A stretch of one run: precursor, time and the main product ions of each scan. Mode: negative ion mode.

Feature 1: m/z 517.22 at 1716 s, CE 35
257.2202;0.05, 370.1852;0.08, 388.3064;0.12, 499.2994;1.00

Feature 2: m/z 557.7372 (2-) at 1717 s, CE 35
526.9490;0.07, 540.1335;0.43, 540.8725;0.05, 548.9606;1.00

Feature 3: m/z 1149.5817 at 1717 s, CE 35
1105.5497;1.00

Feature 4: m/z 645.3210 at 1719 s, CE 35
571.3622;0.04, 601.3539;1.00, 627.2984;0.05

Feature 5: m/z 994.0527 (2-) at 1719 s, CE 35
339.2689;0.06, 454.3135;0.09, 677.6901;0.12, 735.1606;0.23, 867.5411;0.08, 868.4304;0.07, 915.9941;0.05, 927.8658;0.10, 928.8132;0.07, 936.8717;1.00, 937.7135;0.18, 964.2399;0.10, 973.4685;0.31, 974.3616;0.05, 976.7061;0.19, 1355.7731;0.05, 1356.9532;0.04, 1452.8625;0.08, 1470.7120;0.05, 1471.7935;0.08, 1515.7693;0.16, 1516.7753;0.13

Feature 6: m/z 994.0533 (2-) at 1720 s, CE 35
339.4032;0.06, 454.3393;0.04, 517.5203;0.04, 735.2041;0.17, 810.1587;0.06, 867.7595;0.10, 915.3378;0.04, 928.0951;0.09, 936.7843;1.00, 964.0393;0.05, 964.7738;0.10, 973.2981;0.29, 976.4407;0.11, 977.2883;0.06, 1355.7657;0.10, 1356.7557;0.05, 1452.7970;0.16, 1470.8793;0.06, 1471.6891;0.05, 1515.7828;0.13, 1516.8380;0.06

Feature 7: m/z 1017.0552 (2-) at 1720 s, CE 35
862.6738;0.04, 871.9490;0.05, 973.4835;0.20, 1796.5071;0.05, 1993.8639;1.00

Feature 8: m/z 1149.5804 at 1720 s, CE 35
1105.6616;1.00

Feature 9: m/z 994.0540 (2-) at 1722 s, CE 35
339.2565;0.04, 454.3965;0.07, 677.5770;0.08, 735.1459;0.15, 810.1802;0.06, 867.7581;0.07, 915.9777;0.05, 928.3596;0.05, 936.8689;1.00, 949.2212;0.04, 964.4106;0.05, 973.5410;0.21, 976.5243;0.17, 1177.5935;0.05, 1355.8107;0.08, 1356.8488;0.07, 1452.7069;0.07, 1470.7301;0.06, 1471.7664;0.04, 1515.7701;0.11, 1516.8789;0.05, 1975.7816;0.26

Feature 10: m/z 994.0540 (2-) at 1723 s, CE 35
454.3936;0.07, 677.9141;0.09, 725.9885;0.07, 735.2701;0.24, 858.9408;0.05, 867.6836;0.22, 928.9307;0.06, 936.8856;1.00, 937.7424;0.11, 964.3696;0.06, 973.1511;0.21, 973.9198;0.07, 976.1790;0.08, 976.8623;0.11, 1177.7939;0.05, 1355.8278;0.08, 1356.9440;0.05, 1452.7075;0.06, 1453.8035;0.05, 1470.7933;0.10, 1515.8192;0.15, 1516.8325;0.12

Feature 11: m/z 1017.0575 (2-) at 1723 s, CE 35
616.6805;0.15, 844.5984;0.35, 882.7728;0.06, 888.5094;0.06, 943.2440;0.14, 973.5222;1.00, 999.4285;0.14, 1899.7020;0.18, 1906.3668;0.10, 1944.8212;0.08, 1945.6090;0.08, 1950.1838;0.18, 1953.6415;0.10, 1956.6556;0.14, 1957.5836;0.32, 1966.5846;0.07, 1968.5961;0.16, 1976.9032;0.08, 1978.3263;0.12, 1990.9924;0.10, 1996.3156;0.10, 1997.7419;0.19

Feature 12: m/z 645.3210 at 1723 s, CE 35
601.3951;0.73, 602.4023;1.00

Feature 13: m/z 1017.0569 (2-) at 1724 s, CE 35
708.2533;0.15, 769.7542;0.12, 782.3192;0.13, 824.4591;0.11, 887.6750;0.08, 929.6703;0.13, 954.1285;0.17, 973.5359;0.89, 998.5536;1.00, 999.6305;0.09, 1792.4758;0.08, 1858.8153;0.07, 1867.1261;0.05, 1902.3346;0.05, 1916.7367;0.18, 1957.2643;0.09, 1959.5104;0.07, 1960.9036;0.06, 1987.5665;0.10, 1991.7806;0.23, 1994.8868;0.77, 1999.8342;0.08

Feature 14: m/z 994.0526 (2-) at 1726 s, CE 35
339.3628;0.04, 454.3616;0.06, 677.7726;0.06, 735.2430;0.20, 736.0824;0.06, 867.6683;0.08, 928.0078;0.06, 936.8755;1.00, 937.7572;0.22, 950.4645;0.04, 964.2400;0.08, 973.4912;0.22, 974.1058;0.08, 976.6986;0.22, 1355.7482;0.08, 1452.6851;0.07, 1470.7603;0.06, 1471.8575;0.05, 1515.7212;0.13, 1516.8402;0.14, 1973.3250;0.36

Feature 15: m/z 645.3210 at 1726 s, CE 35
601.3829;0.90, 602.3764;1.00, 628.4713;0.04

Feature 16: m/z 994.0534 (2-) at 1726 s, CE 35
339.2299;0.08, 340.2976;0.05, 454.1230;0.11, 517.3470;0.08, 677.6615;0.10, 735.4094;0.16, 810.8059;0.04, 858.2322;0.08, 858.9807;0.09, 928.2052;0.21, 936.6433;1.00, 937.2616;0.23, 963.8417;0.05, 973.3644;0.24, 976.3639;0.20, 977.3030;0.13, 978.6501;0.05, 1018.3101;0.08, 1355.7836;0.08, 1452.7401;0.08, 1515.9177;0.09, 1984.3783;0.66

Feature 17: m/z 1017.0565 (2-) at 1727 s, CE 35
725.7022;0.08, 738.2709;0.20, 797.2363;0.37, 812.6661;0.09, 929.3197;0.26, 953.4806;0.47, 959.9388;0.23, 973.5774;1.00, 993.7855;0.16, 999.4827;0.06, 1812.8860;0.07, 1821.0061;0.06, 1903.8381;0.09, 1927.6334;0.06, 1937.0109;0.09, 1941.8207;0.23, 1969.4008;0.36, 1980.9675;0.08, 1990.0802;0.24, 1990.9010;0.07, 1998.1932;0.12, 1999.7211;0.07

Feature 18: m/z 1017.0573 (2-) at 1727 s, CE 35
587.5829;0.05, 767.2139;0.05, 842.4349;0.05, 929.6069;0.06, 972.6749;0.08, 973.6168;0.20, 994.7788;0.06, 997.7412;0.07, 998.4618;0.20, 999.2524;0.11, 1945.5194;0.05, 1948.6261;0.05, 1969.2474;0.15, 1985.3143;1.00, 1999.6127;0.20

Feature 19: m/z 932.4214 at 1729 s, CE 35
844.4562;0.07, 888.4147;1.00, 889.4234;0.25

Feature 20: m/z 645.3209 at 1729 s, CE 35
601.3853;1.00, 602.4131;0.86, 628.3210;0.06

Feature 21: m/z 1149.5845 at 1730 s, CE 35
700.5027;0.13, 701.5536;0.05, 1105.6256;1.00

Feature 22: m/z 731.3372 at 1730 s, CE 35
558.2268;0.17, 584.4708;0.07, 602.3664;0.25, 657.4912;0.08, 669.4095;0.12, 686.8470;0.07, 687.5065;1.00, 701.3707;0.09, 712.4339;0.14, 713.4467;0.15

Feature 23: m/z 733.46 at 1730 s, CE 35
386.3990;0.05, 404.3295;0.19, 646.5940;0.15, 669.3741;0.05, 671.6489;0.07, 688.4251;0.07, 689.4725;0.07, 703.5361;1.00, 715.5011;0.12

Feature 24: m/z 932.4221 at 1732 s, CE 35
844.4695;0.08, 845.4504;0.05, 888.4870;1.00, 889.4108;0.47

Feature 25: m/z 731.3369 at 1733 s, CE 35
470.2483;0.04, 558.3027;0.21, 602.2789;0.31, 657.4521;0.06, 669.4420;0.10, 687.3949;1.00, 701.4384;0.18, 712.5260;0.23, 713.5303;0.18

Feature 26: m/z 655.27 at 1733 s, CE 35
469.3485;0.13, 513.4023;0.61, 542.6821;0.05, 551.3685;0.34, 552.0889;0.11, 557.3520;0.62, 573.5091;1.00, 574.5145;0.07, 623.8751;0.10, 633.0737;0.13, 637.5235;0.04, 639.8428;0.07

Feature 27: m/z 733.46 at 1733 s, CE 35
404.4000;0.12, 604.4916;0.08, 646.5733;0.13, 669.4754;0.10, 671.6003;0.06, 689.5764;0.10, 703.5253;1.00, 715.4045;0.19

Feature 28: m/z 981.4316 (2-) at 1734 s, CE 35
743.4167;0.11, 820.6577;0.11, 826.5542;0.09, 838.5240;0.29, 852.6129;0.07, 870.4104;0.66, 871.4662;0.16, 872.5017;0.73, 873.5720;0.18, 884.9760;0.07, 904.4093;0.47, 905.5564;0.10, 937.1987;0.14, 959.7744;0.24, 966.6348;0.10, 1058.5072;1.00, 1059.5269;0.42, 1090.3896;0.64, 1091.3486;0.26, 1092.5693;0.57, 1093.5646;0.20, 1124.3649;0.11

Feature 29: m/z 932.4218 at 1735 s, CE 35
844.4484;0.10, 845.4693;0.09, 888.4600;1.00, 889.4468;1.00

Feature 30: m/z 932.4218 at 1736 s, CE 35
846.5138;0.09, 888.7737;0.08, 889.5420;0.51, 890.5533;1.00

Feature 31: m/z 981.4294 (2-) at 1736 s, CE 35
826.4434;0.10, 838.5142;0.20, 839.5835;0.07, 854.4548;0.11, 870.4496;0.56, 871.4810;0.13, 872.5314;0.43, 873.4973;0.17, 885.7858;0.06, 886.4941;0.06, 904.4495;0.72, 905.5458;0.12, 959.7081;0.11, 966.9365;0.16, 1048.7715;0.08, 1058.4833;1.00, 1059.6764;0.25, 1090.4026;0.60, 1091.3904;0.20, 1092.5437;0.58, 1093.6051;0.26, 1124.3676;0.18

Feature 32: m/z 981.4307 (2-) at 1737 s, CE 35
709.3423;0.07, 743.4117;0.05, 826.6439;0.15, 838.5320;0.32, 852.4167;0.09, 854.4148;0.06, 870.4176;0.73, 872.4530;0.65, 883.5090;0.08, 904.4619;0.71, 917.1260;0.05, 937.2454;0.12, 959.5938;0.23, 960.7314;0.07, 966.7493;0.05, 1014.6458;0.07, 1048.6898;0.14, 1058.5559;1.00, 1090.4268;0.66, 1091.9373;0.09, 1092.5956;0.72, 1124.5140;0.26

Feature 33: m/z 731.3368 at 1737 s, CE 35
277.1529;0.05, 528.2496;0.05, 558.3640;0.26, 584.1978;0.04, 602.3389;0.25, 657.3417;0.09, 669.2962;0.09, 687.5068;1.00, 701.4610;0.13, 712.4302;0.21, 713.4575;0.18

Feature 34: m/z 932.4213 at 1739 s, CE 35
844.5189;0.11, 888.4307;1.00

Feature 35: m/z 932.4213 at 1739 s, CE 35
846.4097;0.10, 889.3568;0.31, 890.5219;1.00

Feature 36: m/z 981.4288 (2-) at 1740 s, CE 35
646.4293;0.08, 663.5568;0.09, 709.6354;0.10, 723.5027;0.09, 755.8453;0.08, 838.5118;0.14, 852.5660;0.08, 854.4730;0.08, 870.3118;0.79, 872.4323;0.98, 883.6462;0.14, 891.6790;0.09, 904.3523;0.77, 936.5175;0.09, 937.4607;0.09, 950.8324;0.21, 1014.7078;0.21, 1046.3258;0.08, 1058.4869;0.77, 1060.2855;0.08, 1090.4141;0.74, 1092.4236;1.00

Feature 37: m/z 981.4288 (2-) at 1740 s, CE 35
838.5237;0.45, 870.4337;0.63, 871.5074;0.24, 872.4727;0.59, 873.4117;0.28, 885.8687;0.14, 904.3655;1.00, 905.3679;0.13, 917.2305;0.11, 937.5704;0.19, 950.6718;0.21, 959.5892;0.22, 1058.5659;0.74, 1059.4122;0.65, 1060.6003;0.14, 1090.4088;0.63, 1091.0579;0.17, 1091.8496;0.18, 1092.5708;0.55, 1093.7822;0.20, 1124.3867;0.22, 1931.1512;0.11

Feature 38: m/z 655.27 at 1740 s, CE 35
469.4306;0.11, 513.3881;0.55, 551.5049;0.76, 552.4411;0.10, 557.4224;0.92, 573.3675;1.00, 573.9966;0.62, 623.7637;0.05, 633.1080;0.40

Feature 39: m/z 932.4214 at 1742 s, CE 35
844.4205;0.10, 888.4069;1.00

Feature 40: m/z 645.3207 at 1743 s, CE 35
601.3543;1.00

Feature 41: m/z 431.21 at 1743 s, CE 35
128.0541;0.10, 258.1384;0.65, 302.1423;0.47, 342.2523;0.04, 387.3304;1.00, 413.2240;0.08

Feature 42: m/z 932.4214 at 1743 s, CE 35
845.3668;0.06, 846.5202;0.08, 889.3654;0.77, 890.4481;1.00

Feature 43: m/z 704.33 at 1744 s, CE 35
338.2833;0.14, 347.2044;0.09, 466.2365;0.18, 484.2936;0.13, 615.4300;0.11, 616.5082;0.06, 655.2554;0.09, 659.4433;0.94, 660.4064;0.44, 673.3636;0.07, 685.3684;0.09, 686.4646;1.00

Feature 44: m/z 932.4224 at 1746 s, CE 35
844.5147;0.10, 888.4099;1.00

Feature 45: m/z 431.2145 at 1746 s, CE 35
127.9995;0.10, 258.1357;0.68, 302.1732;0.49, 387.2439;1.00, 413.3517;0.06

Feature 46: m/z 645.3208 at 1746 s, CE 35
571.3494;0.05, 601.3335;1.00, 627.4173;0.04

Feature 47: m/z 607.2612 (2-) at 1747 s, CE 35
558.3429;0.31, 558.9498;0.12, 988.5190;0.24, 1099.4169;0.04, 1117.4438;0.83, 1118.3547;0.25, 1118.9790;0.05, 1135.6337;1.00, 1136.5836;0.36

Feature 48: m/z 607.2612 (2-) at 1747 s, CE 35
549.5956;0.06, 558.4548;0.61, 559.4806;0.05, 988.5191;0.31, 989.6392;0.09, 1117.4432;0.92, 1118.5281;0.67, 1119.6240;0.17, 1135.6091;1.00, 1136.6205;0.79, 1137.5912;0.14

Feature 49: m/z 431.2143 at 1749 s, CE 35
127.9964;0.13, 258.2118;0.71, 302.1671;0.46, 387.2806;1.00, 413.2549;0.08

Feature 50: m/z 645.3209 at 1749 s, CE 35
571.3897;0.05, 601.3343;1.00

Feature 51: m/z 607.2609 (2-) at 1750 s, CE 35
486.7415;0.05, 558.5317;0.21, 859.4306;0.05, 988.6114;0.07, 1069.5826;0.04, 1100.6831;0.04, 1117.5469;1.00, 1118.5306;0.34, 1135.5981;0.87, 1136.7307;0.53

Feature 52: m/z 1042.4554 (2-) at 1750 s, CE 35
396.1063;0.21, 441.3318;0.68, 914.3524;0.38, 923.0128;1.00, 978.9852;0.25, 984.6570;0.21, 1024.4733;0.69, 1081.5155;0.21, 1642.6644;0.16, 1799.3834;0.16, 1911.1256;0.10, 1915.2653;0.12, 1944.7957;0.14, 1974.2865;0.59, 1986.6169;0.23, 1993.1696;0.14

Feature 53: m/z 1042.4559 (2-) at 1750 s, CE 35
643.0898;1.00, 900.5681;0.60, 913.7971;0.12, 977.8053;0.27, 1020.1959;0.62, 1817.4675;0.36, 1878.1703;0.17, 1938.5973;0.22, 1954.4924;0.63, 1962.0170;0.80, 1964.0162;0.30, 1969.2240;0.29, 1982.5775;0.40, 1989.0516;0.60, 1995.1262;0.29, 1998.2875;0.73

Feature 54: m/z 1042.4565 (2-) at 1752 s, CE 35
730.0852;0.14, 772.0754;0.27, 820.5254;0.64, 850.4624;0.26, 998.3180;0.75, 1019.7156;0.35, 1024.3292;0.70, 1025.7776;0.27, 1056.7632;1.00, 1230.5469;0.35, 1880.0657;0.51, 1925.1163;0.41, 1927.4547;0.22, 1932.6877;0.14, 1949.4001;0.30, 1975.5419;0.32, 1977.9418;0.29, 1984.2550;0.22, 1999.1381;0.14

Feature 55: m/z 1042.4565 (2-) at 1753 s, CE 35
565.0014;0.13, 936.4227;0.09, 955.0334;0.15, 994.6111;1.00, 997.7615;0.07, 998.4272;0.04, 1000.9833;0.05, 1024.3995;0.26, 1890.6156;0.35, 1914.0090;0.30, 1967.5675;0.09, 1977.2172;0.08, 1978.0959;0.12, 1983.5837;0.10, 1986.9778;0.05, 1997.3197;0.06

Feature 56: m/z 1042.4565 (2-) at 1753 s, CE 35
1956.5233;1.00, 1980.9617;0.06

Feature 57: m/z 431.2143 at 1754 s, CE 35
127.9885;0.15, 145.0916;0.04, 258.1908;0.67, 259.2489;0.11, 302.1298;0.57, 303.2383;0.11, 342.3578;0.05, 387.2780;1.00, 388.3475;0.26, 402.3256;0.08, 413.2937;0.09

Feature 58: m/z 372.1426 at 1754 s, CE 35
312.1564;1.00

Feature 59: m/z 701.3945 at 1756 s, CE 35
512.4853;0.06, 542.5018;0.08, 639.3851;0.20, 657.4698;1.00, 683.4177;0.05

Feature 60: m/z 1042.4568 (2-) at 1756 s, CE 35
516.5565;0.18, 839.4664;0.43, 944.4290;1.00, 972.7131;0.29, 977.6724;0.17, 978.7025;0.17, 980.8923;0.16, 997.4066;0.69, 1000.7760;0.09, 1023.5382;0.44, 1050.2869;0.08, 1210.5756;0.51, 1895.0837;0.37, 1921.5724;0.33, 1956.3285;0.11, 1959.8077;0.13, 1962.9301;0.25, 1977.4508;0.10, 1980.5964;0.12, 1999.4900;0.43

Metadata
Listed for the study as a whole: food metagenome, blank sample
Instrument: LTQ-FT (Thermo Fisher Scientific)
This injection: food: Yogurt; organism: food metagenome
Study: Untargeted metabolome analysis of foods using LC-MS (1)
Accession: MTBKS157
